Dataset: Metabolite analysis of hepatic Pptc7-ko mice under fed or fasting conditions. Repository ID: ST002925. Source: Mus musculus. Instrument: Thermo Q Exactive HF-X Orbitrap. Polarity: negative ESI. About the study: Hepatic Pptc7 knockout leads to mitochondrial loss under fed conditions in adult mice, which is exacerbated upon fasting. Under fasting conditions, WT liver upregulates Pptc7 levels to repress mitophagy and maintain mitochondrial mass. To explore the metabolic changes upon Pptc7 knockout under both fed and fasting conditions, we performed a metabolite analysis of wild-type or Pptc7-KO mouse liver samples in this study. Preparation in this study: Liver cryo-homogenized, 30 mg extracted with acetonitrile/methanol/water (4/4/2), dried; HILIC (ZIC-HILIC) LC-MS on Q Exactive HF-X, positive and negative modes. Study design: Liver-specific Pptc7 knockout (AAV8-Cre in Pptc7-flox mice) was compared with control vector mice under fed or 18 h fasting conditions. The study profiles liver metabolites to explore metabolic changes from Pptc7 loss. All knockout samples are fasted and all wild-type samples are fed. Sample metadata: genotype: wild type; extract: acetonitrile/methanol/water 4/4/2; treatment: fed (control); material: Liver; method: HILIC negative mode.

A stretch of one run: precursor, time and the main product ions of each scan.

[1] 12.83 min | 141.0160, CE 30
strong (>30%): 59.013
medium (5-30%): 55.112 85.575
weak (<5%): 65.617 66.801 68.122 130.781

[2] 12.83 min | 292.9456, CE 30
strong (>30%): 274.881
medium (5-30%): 232.924

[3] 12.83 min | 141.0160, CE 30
strong (>30%): 59.013 78.958

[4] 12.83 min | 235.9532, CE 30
strong (>30%): 61.987
weak (<5%): 217.909

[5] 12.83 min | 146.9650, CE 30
strong (>30%): 61.987

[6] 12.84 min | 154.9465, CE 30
strong (>30%): 59.013 154.946
weak (<5%): 136.936

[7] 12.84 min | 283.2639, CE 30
strong (>30%): 283.264
weak (<5%): 200.954 201.025

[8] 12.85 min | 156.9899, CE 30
strong (>30%): 59.013

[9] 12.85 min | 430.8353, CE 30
strong (>30%): 412.825

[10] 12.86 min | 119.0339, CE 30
strong (>30%): 59.376 62.004 68.231 94.029 98.008 103.754 104.473 105.247 107.287

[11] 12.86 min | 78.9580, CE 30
strong (>30%): 78.958
weak (<5%): 78.913 79.005

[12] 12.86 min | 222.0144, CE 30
strong (>30%): 78.958 140.011
